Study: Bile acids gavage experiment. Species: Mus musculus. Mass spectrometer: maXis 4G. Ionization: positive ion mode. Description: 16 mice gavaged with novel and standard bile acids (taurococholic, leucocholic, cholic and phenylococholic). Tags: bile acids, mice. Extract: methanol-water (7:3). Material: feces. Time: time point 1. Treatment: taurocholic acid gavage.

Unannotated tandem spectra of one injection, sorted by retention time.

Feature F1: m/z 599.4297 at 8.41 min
mz = { 195.0682, 195.0977, 229.1562, 238.1206, 241.1963, 263.1694, 315.2289, 319.1955, 321.0840, 335.1904, 337.2029, 338.1986, 339.2125, 341.1939, 355.2169, 454.1998, 462.2626, 597.3829 };
rel = { 34, 33, 34, 34, 41, 32, 33, 176, 48, 38, 1000, 130, 44, 43, 205, 37, 36, 35 };

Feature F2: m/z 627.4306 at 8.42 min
mz = { 89.0611, 97.1056, 101.0664, 107.0869, 149.1371, 151.1089, 162.1411, 237.1711, 251.1277, 281.1842, 325.1573, 325.2097, 326.1726, 326.2126, 337.2105, 349.2128, 366.2310, 625.4799 };
rel = { 43, 63, 47, 40, 47, 47, 47, 45, 63, 41, 79, 1000, 43, 307, 50, 103, 45, 45 };

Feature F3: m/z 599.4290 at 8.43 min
mz = { 138.0601, 147.1048, 261.1541, 276.2754, 285.1303, 295.1512, 319.1979, 320.1925, 325.2178, 326.2024, 337.2056, 338.2055, 355.1633, 355.2165, 360.2372, 363.1351, 363.2014, 464.2737 };
rel = { 65, 85, 51, 48, 49, 54, 245, 47, 65, 47, 1000, 244, 49, 76, 52, 47, 61, 50 };

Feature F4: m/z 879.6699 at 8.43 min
mz = { 109.0731, 133.0905, 147.0983, 165.1044, 173.1227, 177.1096, 191.1278, 193.1494, 261.2021, 293.1518, 318.2258, 319.1924, 325.2090, 337.2049, 338.2091, 355.2224, 363.1458, 603.8567 };
rel = { 59, 120, 57, 48, 57, 98, 65, 55, 61, 49, 55, 151, 62, 1000, 458, 172, 63, 52 };

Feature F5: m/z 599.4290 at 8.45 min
mz = { 117.0985, 125.0546, 159.1409, 215.1372, 272.0857, 279.2436, 281.1450, 283.0826, 284.1258, 287.1625, 319.1874, 319.2070, 322.1121, 325.2089, 337.2067, 338.2102, 355.2002, 411.2382 };
rel = { 66, 66, 86, 75, 71, 94, 64, 62, 93, 63, 109, 120, 67, 162, 1000, 200, 112, 64 };

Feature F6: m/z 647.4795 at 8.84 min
mz = { 103.0825, 123.0827, 133.0859, 142.9434, 151.0900, 190.1734, 235.1255, 237.1091, 333.2377, 337.1907, 337.2352, 338.2415, 339.2180, 367.2295, 644.4620, 645.4247, 645.4761, 647.4856 };
rel = { 93, 108, 102, 78, 79, 64, 83, 67, 209, 86, 1000, 107, 83, 90, 64, 72, 241, 308 };

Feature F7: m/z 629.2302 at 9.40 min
mz = { 177.1108, 180.1104, 188.1186, 203.1824, 317.1410, 317.2411, 329.2040, 331.1006, 332.0656, 332.1002, 343.1042, 344.1075, 384.7734, 418.8227, 459.3862, 475.2548, 522.7488, 531.3253 };
rel = { 47, 43, 52, 41, 41, 46, 61, 1000, 60, 111, 366, 146, 41, 49, 44, 43, 42, 47 };

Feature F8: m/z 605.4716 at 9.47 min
mz = { 123.0416, 133.1042, 219.1376, 235.0780, 265.2306, 279.1150, 307.2220, 308.2289, 309.1221, 319.2297, 321.2371, 322.2412, 352.8408, 365.1772, 374.9070, 390.2076, 404.3724, 605.4706 };
rel = { 59, 51, 32, 34, 36, 32, 358, 94, 72, 60, 176, 45, 35, 38, 68, 34, 35, 1000 };

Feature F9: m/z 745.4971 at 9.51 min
mz = { 89.0661, 103.0807, 117.0944, 133.0890, 147.1030, 161.1185, 173.1196, 177.1130, 179.1190, 191.1297, 192.1295, 193.1336, 205.1429, 213.1107, 233.1763, 235.1517, 244.1686, 443.2854 };
rel = { 259, 288, 248, 1000, 470, 212, 204, 516, 247, 709, 218, 264, 558, 584, 211, 195, 273, 192 };

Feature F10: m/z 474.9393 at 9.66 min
mz = { 135.0063, 205.0390, 251.1289, 270.9773, 291.1124, 347.1738, 348.1754, 403.2370, 404.2423, 407.2819, 455.0956, 455.3422, 459.3016, 473.3621, 473.3901 };
rel = { 326, 43, 52, 124, 108, 1000, 206, 308, 128, 45, 64, 54, 156, 87, 109 };

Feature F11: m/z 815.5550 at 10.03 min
mz = { 103.0809, 133.0892, 147.1036, 165.1051, 175.1370, 177.1140, 184.0758, 186.1252, 191.1284, 199.0980, 205.1427, 215.1438, 244.1663, 273.1903, 302.7061, 313.1930, 331.7249, 815.5615 };
rel = { 177, 512, 268, 225, 245, 408, 225, 626, 338, 228, 344, 363, 333, 176, 170, 163, 159, 1000 };

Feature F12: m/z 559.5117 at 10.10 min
mz = { 135.0113, 158.9662, 160.9591, 163.0034, 171.1256, 175.0325, 226.9514, 229.0005, 243.9215, 279.1278, 281.1413, 308.9037, 310.9014, 313.8716, 330.8835, 355.1026, 367.1425, 557.4229 };
rel = { 354, 913, 304, 338, 284, 329, 519, 481, 284, 329, 304, 1000, 346, 292, 556, 255, 296, 342 };

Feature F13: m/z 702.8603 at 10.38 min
mz = { 115.0778, 135.0038, 157.1236, 158.9623, 176.0710, 177.1216, 213.1052, 219.1515, 226.9523, 228.0925, 294.9411, 298.0259, 311.1415, 317.1711, 362.9302, 389.2475, 448.2975, 563.3604 };
rel = { 85, 113, 78, 72, 61, 55, 56, 51, 1000, 50, 53, 79, 53, 48, 189, 78, 50, 72 };

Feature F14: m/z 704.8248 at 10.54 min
mz = { 177.1136, 186.1253, 200.9570, 215.1433, 226.9520, 227.1246, 233.1715, 244.1726, 294.9388, 302.2011, 331.2107, 351.2151, 362.9266, 389.2500, 430.9115, 563.3719, 701.5635, 702.5443 };
rel = { 113, 100, 90, 173, 1000, 94, 93, 170, 98, 89, 91, 89, 540, 95, 428, 179, 93, 91 };

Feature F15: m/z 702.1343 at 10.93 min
mz = { 89.0667, 157.1247, 175.1309, 177.1137, 186.1183, 213.1095, 215.1461, 226.9503, 233.1730, 244.1602, 291.2110, 294.9338, 362.9220, 389.2567, 430.9079, 498.8884, 699.4796, 700.5159 };
rel = { 84, 119, 103, 111, 124, 83, 115, 1000, 115, 120, 103, 188, 690, 100, 659, 111, 82, 82 };

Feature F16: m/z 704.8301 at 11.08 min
mz = { 153.0887, 158.9690, 159.1455, 186.1238, 226.9509, 233.1727, 282.1966, 294.9384, 298.0268, 362.9275, 430.9145, 431.9143, 432.9125, 498.9016, 499.8911, 505.3285, 506.3405, 637.4812 };
rel = { 63, 118, 67, 85, 1000, 112, 82, 203, 114, 550, 621, 131, 75, 164, 67, 132, 67, 65 };

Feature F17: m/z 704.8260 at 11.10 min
mz = { 177.1183, 186.1272, 187.1077, 226.9013, 226.9488, 257.1322, 294.9333, 298.0214, 298.9659, 311.1452, 319.1476, 362.9218, 429.2076, 430.9106, 435.1582, 637.4729, 663.4364, 702.7841 };
rel = { 92, 154, 83, 81, 1000, 84, 177, 74, 126, 95, 77, 766, 78, 611, 80, 147, 88, 82 };

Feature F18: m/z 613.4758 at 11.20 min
mz = { 89.0633, 135.0045, 137.0636, 160.9771, 163.0266, 175.0397, 195.1190, 205.0470, 214.9982, 217.0446, 223.1055, 226.9569, 253.1047, 270.9784, 272.9716, 283.2618, 365.1917, 613.4822 };
rel = { 60, 148, 57, 57, 56, 59, 81, 62, 60, 63, 68, 99, 68, 229, 56, 58, 87, 1000 };

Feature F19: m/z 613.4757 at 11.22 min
mz = { 90.9804, 135.0066, 158.9703, 176.0694, 179.0693, 181.0648, 226.9474, 237.1130, 243.0279, 270.9758, 272.0153, 283.2678, 337.2648, 342.9923, 343.2222, 344.1136, 396.1722, 613.4819 };
rel = { 29, 106, 52, 34, 45, 27, 34, 38, 26, 60, 31, 84, 28, 27, 50, 27, 25, 1000 };

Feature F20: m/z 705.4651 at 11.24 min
mz = { 158.9635, 172.0399, 181.0455, 191.1318, 193.0604, 223.1373, 226.9493, 227.9554, 233.0820, 237.1220, 301.2191, 337.2637, 362.9015, 495.2665, 637.4775, 638.4850, 639.4839, 640.4592 };
rel = { 107, 42, 36, 53, 40, 43, 293, 38, 57, 43, 43, 48, 66, 38, 1000, 363, 120, 47 };

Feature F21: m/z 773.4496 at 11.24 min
mz = { 136.0803, 158.9613, 181.0843, 189.0561, 200.9509, 226.9504, 227.9523, 269.1167, 294.9357, 298.9693, 362.9286, 430.9013, 432.9079, 504.2758, 637.4771, 638.3727, 638.4860, 639.4870 };
rel = { 54, 72, 80, 44, 45, 475, 66, 53, 47, 52, 100, 50, 50, 50, 1000, 48, 423, 213 };

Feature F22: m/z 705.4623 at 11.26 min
mz = { 90.9813, 121.1068, 122.1075, 158.9649, 197.0869, 215.0723, 226.9504, 291.2214, 298.9795, 301.2084, 337.2667, 362.9247, 495.2620, 505.3289, 551.3131, 637.4767, 638.4741, 639.4669 };
rel = { 71, 45, 37, 141, 46, 38, 625, 46, 64, 65, 39, 77, 52, 52, 45, 1000, 391, 97 };

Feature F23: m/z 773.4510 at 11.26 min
mz = { 129.0945, 133.0851, 199.0986, 206.1426, 209.0856, 213.1075, 223.0922, 226.9510, 270.9848, 294.9404, 362.9258, 390.8831, 430.8997, 431.1491, 628.5030, 637.4764, 638.4810, 639.5160 };
rel = { 64, 52, 57, 51, 50, 51, 57, 704, 71, 68, 89, 50, 50, 52, 61, 1000, 430, 70 };

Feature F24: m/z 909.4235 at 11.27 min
mz = { 123.0436, 158.9669, 189.1493, 200.9665, 214.9928, 226.9498, 227.9510, 237.1068, 294.9292, 296.9915, 362.9217, 405.9426, 430.9077, 535.3406, 575.5444, 593.3561, 631.9589, 637.4868 };
rel = { 42, 74, 36, 38, 31, 1000, 49, 30, 85, 39, 111, 28, 126, 31, 29, 37, 28, 84 };

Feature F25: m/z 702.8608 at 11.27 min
mz = { 115.0818, 158.9606, 175.0378, 195.0967, 205.1427, 226.9487, 227.9483, 302.2211, 321.1285, 362.9232, 383.1982, 430.9302, 437.1301, 461.2718, 637.4772, 638.4838, 645.3311, 645.3988 };
rel = { 56, 93, 59, 59, 76, 1000, 97, 80, 70, 312, 54, 49, 49, 48, 700, 138, 54, 51 };

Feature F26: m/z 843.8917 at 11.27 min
mz = { 89.0602, 158.9658, 175.1261, 177.1399, 181.0815, 209.1302, 226.9495, 227.1866, 236.1349, 238.1448, 270.9686, 296.6778, 298.9693, 375.2574, 377.2655, 430.9188, 432.9095, 841.6123 };
rel = { 56, 206, 57, 61, 68, 73, 1000, 58, 56, 61, 78, 57, 58, 70, 63, 129, 68, 66 };

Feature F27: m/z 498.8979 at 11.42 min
mz = { 91.0047, 137.0927, 146.0646, 159.0044, 162.0938, 167.1397, 179.1105, 194.1367, 195.1479, 195.1855, 227.0054, 253.2053, 263.2284, 275.2287, 282.1697, 311.2175, 363.2791, 454.3754 };
rel = { 406, 79, 55, 1000, 105, 61, 57, 68, 80, 64, 366, 59, 74, 61, 56, 63, 55, 58 };

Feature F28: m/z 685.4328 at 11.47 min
mz = { 134.9936, 143.0757, 177.0164, 189.0539, 189.1540, 203.1366, 207.0373, 209.0802, 216.9271, 226.9530, 251.1196, 251.1660, 293.1251, 310.1877, 389.0123, 683.2936, 683.4137, 685.4327 };
rel = { 88, 62, 59, 91, 61, 65, 69, 63, 112, 89, 98, 69, 61, 78, 61, 63, 67, 1000 };

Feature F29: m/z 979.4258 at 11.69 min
mz = { 159.0162, 174.0442, 227.0247, 228.0270, 249.2448, 299.0632, 363.0452, 431.0475, 433.0461, 433.0720, 441.3520, 459.1011, 575.1920, 639.7009, 787.9765 };
rel = { 141, 37, 1000, 55, 37, 35, 191, 80, 36, 39, 38, 41, 37, 50, 36 };

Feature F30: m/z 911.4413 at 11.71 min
mz = { 91.0090, 151.1298, 159.0180, 173.1463, 208.2029, 227.0224, 228.0278, 233.2465, 235.1705, 295.0267, 295.2116, 305.3314, 319.1996, 337.0354, 363.0358, 440.4138, 639.7072, 708.8444 };
rel = { 42, 39, 120, 36, 38, 1000, 50, 35, 47, 157, 50, 43, 37, 35, 71, 35, 48, 37 };

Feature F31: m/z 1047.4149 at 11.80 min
mz = { 216.9980, 227.0254, 294.9876, 295.0318, 295.2421, 363.0455, 364.0508, 381.3111, 431.0515, 968.7048 };
rel = { 47, 1000, 55, 155, 54, 670, 63, 43, 437, 45 };

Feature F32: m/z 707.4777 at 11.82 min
mz = { 91.0092, 121.1530, 191.1982, 227.0254, 251.2146, 295.2490, 303.3221, 307.2583, 337.3821, 349.2712, 359.3677, 383.3216, 410.8924, 639.6220, 639.7028, 640.7064, 641.7084, 642.7155 };
rel = { 11, 12, 14, 14, 14, 12, 20, 12, 59, 11, 38, 15, 17, 15, 1000, 406, 112, 23 };

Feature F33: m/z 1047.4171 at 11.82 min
mz = { 145.0334, 159.0185, 182.1366, 227.0252, 228.0335, 229.0367, 237.1807, 243.0103, 295.0299, 363.0032, 363.0421, 364.0460, 381.3137, 427.1851, 427.3052, 431.0525 };
rel = { 32, 67, 34, 1000, 64, 33, 33, 31, 205, 31, 460, 60, 31, 34, 32, 239 };

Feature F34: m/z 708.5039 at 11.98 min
mz = { 227.0191, 440.3166, 440.3477, 495.3685, 495.4236, 496.4274, 551.5060, 552.5104, 553.5063, 607.5851, 608.5957, 609.5977, 639.7040, 640.6985, 641.7060, 663.6660, 664.6725, 665.6745 };
rel = { 92, 89, 108, 108, 581, 264, 647, 265, 106, 737, 333, 99, 1000, 218, 86, 516, 370, 95 };

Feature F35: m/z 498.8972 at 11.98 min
mz = { 91.0097, 151.1282, 159.0187, 161.0724, 162.1001, 181.1481, 181.1881, 227.0256, 228.0319, 229.0800, 229.1145, 235.2231, 237.1902, 239.2212, 291.2511, 297.0809, 364.2616, 497.3965 };
rel = { 140, 64, 526, 66, 93, 113, 46, 1000, 123, 72, 46, 48, 71, 50, 47, 59, 50, 59 };

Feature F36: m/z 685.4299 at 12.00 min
mz = { 685.6552 };
rel = { 1000 };

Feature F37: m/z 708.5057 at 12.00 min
mz = { 163.0522, 233.1239, 337.3808, 389.3725, 439.3491, 495.4262, 496.4287, 551.5038, 552.5170, 607.5829, 608.5905, 609.5945, 639.6946, 640.7004, 641.7036, 663.6647, 664.6732, 665.6783 };
rel = { 115, 71, 63, 69, 114, 505, 160, 843, 408, 1000, 452, 79, 287, 252, 61, 666, 349, 90 };

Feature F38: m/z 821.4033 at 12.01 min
mz = { 135.0571, 173.2132, 213.1784, 221.2139, 227.0295, 301.1931, 341.3373, 362.3932, 373.3333, 439.3151, 462.0192, 463.3534, 487.4826, 685.6573, 686.6678, 687.6628 };
rel = { 32, 39, 52, 32, 125, 34, 32, 34, 36, 35, 32, 34, 37, 1000, 508, 55 };

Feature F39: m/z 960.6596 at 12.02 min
mz = { 159.0224, 227.0256, 293.2321, 294.2363, 294.9944, 295.0346, 295.2453, 296.2542, 297.1967, 297.2215, 297.2570, 298.1205, 299.1886, 299.2108, 301.2203, 363.0368, 685.6573, 686.6616 };
rel = { 102, 507, 92, 52, 55, 280, 1000, 204, 85, 194, 223, 55, 54, 81, 73, 55, 100, 111 };

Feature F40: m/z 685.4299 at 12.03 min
mz = { 685.5215, 685.6545 };
rel = { 8, 1000 };

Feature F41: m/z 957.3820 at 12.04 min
mz = { 159.0184, 226.9780, 227.0238, 228.0273, 229.0773, 271.0650, 291.2057, 291.2516, 292.2570, 293.2219, 293.2636, 295.0290, 295.2016, 295.2444, 296.2492, 297.2245, 685.6631, 686.6518 };
rel = { 164, 42, 1000, 40, 61, 44, 89, 57, 77, 115, 168, 75, 82, 686, 118, 62, 61, 56 };

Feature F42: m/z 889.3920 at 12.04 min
mz = { 159.0190, 225.0381, 227.0252, 229.1423, 231.1378, 273.2764, 305.3026, 312.1395, 360.3354, 363.0338, 479.4590, 685.6600, 821.8571 };
rel = { 161, 58, 1000, 118, 63, 90, 51, 51, 52, 61, 60, 69, 52 };

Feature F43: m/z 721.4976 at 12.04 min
mz = { 137.1010, 175.0886, 215.2098, 227.0259, 233.2417, 313.3035, 363.0287, 385.1725, 447.4423, 451.3723, 495.4139, 505.4910, 551.5061, 607.5903, 663.6556, 679.6722, 685.6593, 686.6526 };
rel = { 85, 79, 74, 115, 62, 64, 67, 61, 108, 63, 79, 67, 130, 154, 145, 68, 1000, 120 };

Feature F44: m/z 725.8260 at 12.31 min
mz = { 147.1444, 177.1731, 197.1777, 237.0766, 237.1796, 257.0394, 287.2829, 299.0681, 333.9813, 351.2608, 371.3613, 373.8560, 522.6136, 621.6113, 685.6551, 686.6588, 687.6684, 723.6137 };
rel = { 35, 63, 39, 33, 47, 30, 33, 53, 33, 36, 41, 44, 30, 59, 1000, 516, 109, 38 };

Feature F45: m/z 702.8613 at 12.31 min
mz = { 159.0187, 159.1895, 179.1359, 227.0238, 269.2231, 285.1202, 293.2282, 295.0366, 298.1209, 361.0573, 361.3444, 363.0470, 381.3090, 431.0423, 452.3842, 493.3913, 584.5567, 637.7356 };
rel = { 208, 64, 68, 1000, 65, 61, 84, 103, 141, 60, 67, 204, 62, 77, 69, 64, 61, 80 };

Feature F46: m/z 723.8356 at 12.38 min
mz = { 157.1764, 161.1704, 186.1853, 198.1845, 209.1526, 213.1767, 227.0307, 267.2626, 271.0682, 295.0358, 298.2638, 339.2404, 511.4516, 545.5410, 685.5652, 685.6497, 686.6604, 721.7133 };
rel = { 88, 69, 83, 57, 49, 97, 116, 61, 104, 75, 49, 61, 50, 50, 83, 1000, 470, 71 };

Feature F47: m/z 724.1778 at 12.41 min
mz = { 153.1044, 157.1768, 233.2486, 271.0663, 273.2950, 295.0348, 351.2823, 363.0467, 363.0782, 401.2906, 409.4112, 411.3248, 447.4333, 584.0645, 621.6175, 663.6683, 685.6569, 686.6647 };
rel = { 45, 131, 99, 76, 55, 45, 71, 49, 50, 53, 56, 64, 45, 47, 65, 61, 1000, 177 };

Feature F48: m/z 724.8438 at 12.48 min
mz = { 117.1320, 151.1221, 159.1990, 173.0726, 227.0241, 233.2478, 237.1922, 253.1872, 314.1230, 367.3879, 431.0522, 447.4304, 451.4072, 461.4249, 685.6549, 686.6560, 687.6416, 722.7095 };
rel = { 108, 44, 40, 41, 49, 83, 46, 80, 43, 40, 70, 76, 44, 41, 1000, 382, 59, 55 };

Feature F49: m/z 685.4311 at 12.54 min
mz = { 91.0113, 158.9991, 159.0166, 177.1327, 179.1279, 197.1207, 209.1479, 223.1813, 227.0251, 251.2473, 253.2289, 305.1962, 315.1492, 395.3500, 423.4213, 481.3864, 665.6523, 683.8316 };
rel = { 525, 639, 517, 672, 1000, 533, 623, 533, 967, 549, 885, 615, 525, 566, 566, 877, 549, 525 };

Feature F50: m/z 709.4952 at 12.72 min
mz = { 91.0122, 135.0487, 195.1624, 227.0143, 227.1918, 236.2220, 295.2480, 309.2665, 339.3976, 369.1347, 369.3030, 379.3118, 391.3375, 551.5024, 641.7078, 642.7172, 643.7133, 663.6683 };
rel = { 85, 70, 77, 77, 59, 54, 77, 52, 81, 60, 77, 62, 56, 106, 1000, 430, 191, 52 };

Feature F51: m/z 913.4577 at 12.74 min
mz = { 123.0817, 133.1293, 134.9706, 146.0438, 159.0210, 192.1901, 227.0227, 227.1953, 251.2059, 295.0285, 295.2083, 363.0354, 389.3608, 397.3427, 431.0589, 471.0929, 641.7226, 642.7199 };
rel = { 29, 29, 29, 28, 139, 28, 1000, 50, 31, 152, 35, 45, 29, 31, 29, 30, 28, 66 };

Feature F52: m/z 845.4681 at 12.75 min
mz = { 91.0142, 133.1306, 135.0524, 159.0162, 161.0710, 177.1679, 189.0723, 217.2534, 223.1687, 227.0237, 261.2969, 266.2256, 289.2204, 297.2243, 369.2003, 419.3957, 439.2224, 641.7151 };
rel = { 117, 60, 55, 580, 50, 84, 53, 48, 42, 1000, 66, 43, 58, 43, 60, 47, 56, 88 };

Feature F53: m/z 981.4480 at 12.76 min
mz = { 159.0159, 193.1453, 227.0241, 228.0254, 229.0288, 253.1867, 270.0815, 295.0296, 359.2528, 363.0398, 387.3180, 389.3689, 443.1532, 528.7151 };
rel = { 91, 63, 1000, 119, 63, 41, 38, 33, 38, 125, 35, 39, 41, 37 };

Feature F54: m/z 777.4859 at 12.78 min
mz = { 117.1309, 123.0854, 227.0222, 230.2366, 238.7336, 239.2229, 244.2117, 295.2497, 301.2991, 303.3222, 339.3892, 355.1921, 495.4709, 641.7142, 642.7242, 643.7271, 644.7330, 719.6966 };
rel = { 55, 34, 42, 50, 35, 35, 61, 38, 41, 49, 35, 40, 35, 1000, 443, 176, 51, 36 };

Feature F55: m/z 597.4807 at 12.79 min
mz = { 123.0903, 137.1039, 191.0875, 227.0185, 235.2084, 259.2212, 267.2021, 276.2571, 277.2318, 291.2496, 299.1691, 307.2407, 325.1020, 345.2596, 347.2238, 369.3026, 397.2051, 397.4038 };
rel = { 721, 731, 645, 807, 871, 677, 1000, 656, 796, 624, 742, 817, 645, 721, 624, 721, 613, 624 };

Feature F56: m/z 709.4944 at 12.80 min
mz = { 177.1942, 229.1623, 237.1921, 297.1887, 306.1367, 351.2865, 359.3644, 360.3777, 393.3954, 409.3575, 435.3733, 549.5574, 607.5883, 641.6486, 641.7142, 642.7144, 643.7274, 644.7388 };
rel = { 23, 22, 33, 22, 22, 29, 23, 26, 20, 28, 32, 21, 45, 66, 1000, 385, 106, 32 };

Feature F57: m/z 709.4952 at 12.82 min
mz = { 91.0099, 132.1487, 193.1482, 205.1882, 237.1956, 287.1833, 307.2530, 333.2756, 359.3884, 393.3417, 408.3459, 495.4237, 551.4967, 607.5880, 641.6209, 641.7186, 642.7184, 643.7367 };
rel = { 40, 37, 42, 36, 37, 44, 34, 35, 33, 42, 33, 37, 47, 70, 41, 1000, 437, 139 };

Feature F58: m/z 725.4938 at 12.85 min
mz = { 119.0481, 153.1040, 191.0941, 207.1659, 209.1464, 277.2259, 295.2073, 317.1967, 339.3907, 368.3000, 379.2857, 391.3391, 423.3035, 423.3330, 475.0837, 685.5858, 685.6573, 686.6577 };
rel = { 66, 60, 61, 63, 64, 74, 63, 63, 62, 64, 61, 67, 82, 65, 76, 97, 1000, 254 };

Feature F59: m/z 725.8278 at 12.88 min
mz = { 89.0965, 173.2090, 177.1753, 193.1865, 194.1563, 194.1966, 209.1392, 227.0286, 234.2474, 271.0590, 318.8219, 365.2318, 369.3055, 592.5079, 649.7202, 685.6561, 686.6707, 687.6713 };
rel = { 65, 65, 71, 86, 65, 83, 78, 162, 64, 70, 71, 66, 72, 84, 65, 1000, 406, 106 };

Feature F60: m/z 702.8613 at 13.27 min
mz = { 90.9795, 142.9452, 158.9643, 200.9590, 226.9510, 227.9534, 284.9241, 294.8607, 294.9362, 362.9217, 430.9120, 431.9170, 498.8949, 566.8817, 596.6880, 598.8881, 662.2300, 666.0769 };
rel = { 37, 13, 151, 14, 1000, 36, 14, 26, 27, 220, 93, 26, 13, 19, 13, 13, 13, 14 };
